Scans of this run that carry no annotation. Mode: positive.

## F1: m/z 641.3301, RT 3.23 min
70.032:16
86.065:7
120.054:50
129.077:6
181.077:9
183.129:100
184.133:12
189.104:8
209.075:8
211.126:25
217.116:15
229.139:7
245.113:15
286.164:42
287.168:8
328.156:7
330.207:21
331.209:7
425.213:11
433.239:8
453.207:8
538.301:12

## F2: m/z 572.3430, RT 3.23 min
70.032:21
98.031:6
120.054:18
126.029:12
169.112:26
183.092:6
183.129:9
195.094:9
197.110:22
211.126:11
217.117:23
229.138:7
245.113:19
263.125:100
264.128:17
279.157:12
360.183:80
361.186:18
376.215:22
377.219:7
473.272:56
474.275:19

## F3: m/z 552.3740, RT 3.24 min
70.032:24
86.065:22
98.031:8
110.043:7
120.054:17
126.029:14
129.076:10
136.051:8
155.059:6
183.129:87
184.132:11
195.094:9
211.127:68
212.130:11
229.138:20
245.171:13
308.186:15
326.197:20
342.229:35
343.232:9
439.286:100
440.290:32

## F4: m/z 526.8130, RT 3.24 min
70.031:19
86.066:24
110.044:10
120.054:28
127.061:8
129.077:15
136.052:10
143.094:7
155.059:21
169.112:10
171.092:7
183.129:24
197.111:7
211.126:18
217.116:5
229.103:5
229.138:100
230.141:14
235.094:8
263.089:5
263.125:9
313.681:5

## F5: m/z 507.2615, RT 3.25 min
70.032:25
86.065:26
110.044:18
116.044:26
120.054:66
129.077:31
136.051:21
169.112:16
183.130:17
197.110:16
201.105:24
211.127:12
217.116:42
226.139:16
227.087:13
229.103:11
229.138:15
231.106:11
245.113:24
263.125:100
264.128:17
279.157:12

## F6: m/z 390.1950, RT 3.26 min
70.032:3
84.013:10
84.049:2
86.066:20
103.026:4
110.043:6
120.054:100
121.057:10
129.077:5
130.039:2
132.077:6
136.051:3
166.065:7
186.071:10
197.110:7
231.097:21
232.097:4

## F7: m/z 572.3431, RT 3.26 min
70.032:21
86.066:7
120.054:16
126.029:10
129.076:6
169.112:23
183.093:6
183.129:11
195.094:9
197.110:18
211.126:12
217.116:21
229.137:9
245.114:15
263.125:100
264.129:15
279.157:12
360.183:73
361.186:16
376.215:17
473.272:44
474.275:15

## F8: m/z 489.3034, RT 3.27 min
70.031:22
86.066:21
110.044:4
120.054:55
121.058:6
129.077:6
132.055:5
159.070:5
183.129:100
184.133:15
211.126:41
212.130:7
217.116:43
218.119:9
229.139:7
245.113:36
245.171:16
246.116:8
342.229:21
343.232:6
358.205:6
489.303:7

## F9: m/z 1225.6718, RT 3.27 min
183.129:2
217.117:5
244.151:5
252.120:2
263.125:2
337.214:12
338.219:2
360.183:2
365.211:17
366.213:4
399.196:3
454.298:4
471.221:4
590.297:2
608.376:25
609.377:7
610.347:2
610.379:2
618.291:3
852.499:4
853.507:2
1225.670:100

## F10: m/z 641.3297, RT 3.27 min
70.031:36
86.066:41
110.043:20
120.054:77
129.077:31
136.051:38
155.058:22
159.069:15
169.113:20
183.129:100
197.108:18
211.126:47
217.117:31
229.138:42
244.115:19
245.113:28
263.124:24
286.165:34
326.195:16
360.184:21
439.284:17
473.272:38

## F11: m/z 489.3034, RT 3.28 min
70.032:28
86.066:22
110.043:4
120.054:58
121.058:6
129.077:4
159.069:5
183.129:100
184.132:13
211.127:42
212.129:7
217.116:47
218.119:9
229.139:6
245.113:34
245.171:15
246.116:8
342.229:21
343.232:6
358.203:5
376.214:4
489.302:6

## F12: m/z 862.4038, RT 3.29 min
70.032:11
120.054:8
166.065:12
169.112:34
197.110:21
211.126:5
229.138:10
263.125:100
264.128:17
298.164:8
326.160:71
327.164:11
360.182:7
372.148:41
373.150:9
374.161:7
392.175:6
443.223:21
471.219:25
472.223:7
588.301:11
600.265:16

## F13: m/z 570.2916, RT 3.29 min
70.032:30
86.065:19
110.044:11
120.054:28
126.029:8
129.077:13
169.112:25
183.130:18
195.093:9
197.110:20
211.126:14
217.116:24
229.138:22
245.113:15
263.125:100
264.128:17
360.183:66
361.185:18
376.215:16
459.217:18
473.272:35
474.273:8

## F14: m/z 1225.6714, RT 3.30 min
183.128:3
217.117:7
229.137:8
244.151:8
245.113:4
263.125:6
326.161:4
326.198:7
337.214:16
341.172:3
360.182:7
365.210:22
366.213:4
399.194:4
454.298:5
471.222:6
590.297:4
608.377:27
609.375:12
618.290:4
852.503:4
1225.668:100

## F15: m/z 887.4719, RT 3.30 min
155.059:8
183.129:11
211.127:9
233.112:8
245.114:6
252.120:8
261.109:11
326.196:7
337.214:42
338.217:6
365.210:53
366.214:11
408.185:5
480.277:62
481.280:15
512.284:5
562.264:5
627.349:10
744.409:7
772.405:14
773.408:6
887.470:100

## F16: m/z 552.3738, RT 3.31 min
70.032:11
86.065:7
126.029:3
183.129:39
184.133:5
211.126:48
212.130:7
229.138:100
230.141:15
306.206:4
324.218:9
325.220:2
326.197:3
342.229:5
439.286:3
552.373:7

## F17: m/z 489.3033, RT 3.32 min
70.032:28
86.065:27
110.044:6
116.043:15
120.054:60
121.057:6
129.077:9
159.069:6
183.129:100
184.132:13
211.126:44
212.128:7
217.116:51
218.119:9
229.138:10
231.097:9
245.113:34
245.171:17
246.116:7
342.229:18
343.231:6
376.213:5

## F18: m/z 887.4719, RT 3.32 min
120.054:7
155.059:8
183.130:12
211.127:12
229.138:7
233.112:10
245.113:6
252.120:9
261.109:11
326.198:7
337.214:45
338.218:7
365.210:57
366.212:12
383.221:6
480.278:62
481.281:15
627.351:12
744.411:7
772.406:14
773.409:6
887.470:100

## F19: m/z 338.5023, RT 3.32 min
70.031:24
84.050:23
110.044:100
111.047:7
120.054:23
129.077:33
130.061:17
139.100:10
147.090:22
168.093:9
184.087:7
217.115:16
226.111:10
226.139:7
231.106:8
234.109:9
244.151:44
245.152:7
248.134:7
249.119:8
266.145:13
313.176:7

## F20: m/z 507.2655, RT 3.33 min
70.032:52
84.049:26
86.065:56
110.044:40
116.043:78
120.054:100
129.077:77
130.041:23
136.051:64
169.112:29
175.069:28
183.129:34
201.106:61
217.116:40
226.139:48
227.087:37
229.101:45
229.138:24
231.106:33
235.095:29
244.151:22
279.157:22

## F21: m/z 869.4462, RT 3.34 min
70.032:7
183.129:7
199.089:10
211.126:9
217.116:36
218.120:6
227.087:30
229.102:7
229.139:13
244.114:5
245.113:10
324.218:5
326.162:7
344.173:100
345.176:18
379.190:17
471.220:6
498.268:14
526.264:10
552.374:8
588.301:23
589.305:8

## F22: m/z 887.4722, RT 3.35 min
155.059:12
183.129:14
211.127:15
217.116:12
229.138:32
233.113:10
245.114:12
261.109:10
326.198:9
337.214:45
338.217:9
360.183:9
365.209:62
366.213:12
383.222:35
480.278:67
481.281:14
552.372:9
627.349:22
628.353:9
772.405:16
887.471:100

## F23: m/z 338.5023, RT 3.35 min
70.031:31
84.050:16
86.065:8
110.044:100
120.054:29
129.077:31
130.061:15
139.098:6
147.089:28
155.069:7
217.116:17
226.111:8
226.138:9
231.108:6
240.113:8
244.150:57
245.110:7
248.134:12
249.120:6
266.146:12
274.139:7
313.176:11

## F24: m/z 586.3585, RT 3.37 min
70.032:19
86.066:15
120.054:30
183.129:100
184.132:12
199.161:7
211.126:66
212.129:9
217.116:59
218.120:8
229.138:44
231.154:8
245.113:70
245.171:10
246.117:10
324.218:10
342.229:34
343.232:8
358.204:26
376.215:7
441.302:7
471.292:9

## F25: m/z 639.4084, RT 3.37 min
70.032:13
120.054:13
127.061:21
155.059:49
183.129:100
201.105:7
211.126:75
217.116:16
229.138:76
230.141:9
245.113:10
245.171:15
266.099:8
284.127:21
298.164:11
302.138:15
342.229:96
343.232:9
371.200:9
399.196:15
484.288:10
512.283:10

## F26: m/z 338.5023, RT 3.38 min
70.031:31
84.050:24
86.065:11
110.043:100
120.054:33
129.077:32
130.061:19
147.089:28
155.069:8
156.053:7
182.090:7
215.123:8
217.115:18
226.111:7
226.139:9
231.108:11
244.150:53
248.135:7
249.119:9
266.148:10
296.148:7
313.175:10

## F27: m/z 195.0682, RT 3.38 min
70.032:6
81.012:2
83.029:7
98.031:3
109.013:6
110.043:35
123.016:13
124.087:4
137.049:2
138.042:100
139.046:4
154.051:7
162.079:2
195.068:22

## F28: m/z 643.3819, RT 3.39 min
70.032:11
120.054:10
127.061:30
155.059:56
183.129:100
184.132:13
211.126:66
212.130:9
217.116:11
229.139:10
245.113:9
245.171:16
274.142:6
284.127:23
302.138:12
342.229:77
343.232:18
371.201:8
399.196:12
484.288:8
512.284:7
643.382:7

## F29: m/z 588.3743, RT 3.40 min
70.032:19
86.065:24
120.054:33
183.129:100
184.133:13
199.162:11
211.126:80
212.129:10
217.116:74
218.120:12
229.139:10
231.154:16
245.113:95
246.117:18
324.218:16
342.229:24
358.203:37
359.207:10
441.302:11
443.296:10
471.291:14
588.374:14

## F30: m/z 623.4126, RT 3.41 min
70.032:12
86.065:8
120.055:8
157.111:9
183.129:32
185.109:9
211.126:22
229.138:99
230.141:14
282.168:26
331.944:12
351.951:9
393.963:25
413.971:15
415.966:15
439.286:9
455.982:20
475.990:22
477.986:38
540.003:100
541.006:9
558.015:33

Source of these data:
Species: Paenibacillus
Instrument: impact HD
Preparation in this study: Culture extracts by C18 SPE eluted with methanol; UltiMate 3000 UPLC, Kinetex C18 column (50x2.1 mm), Bruker maXis Impact Q-TOF, ESI positive mode.
Treatment: no additive
Material: bacterial culture extract
Time: 48 h
Medium: Nutrient Broth
Title: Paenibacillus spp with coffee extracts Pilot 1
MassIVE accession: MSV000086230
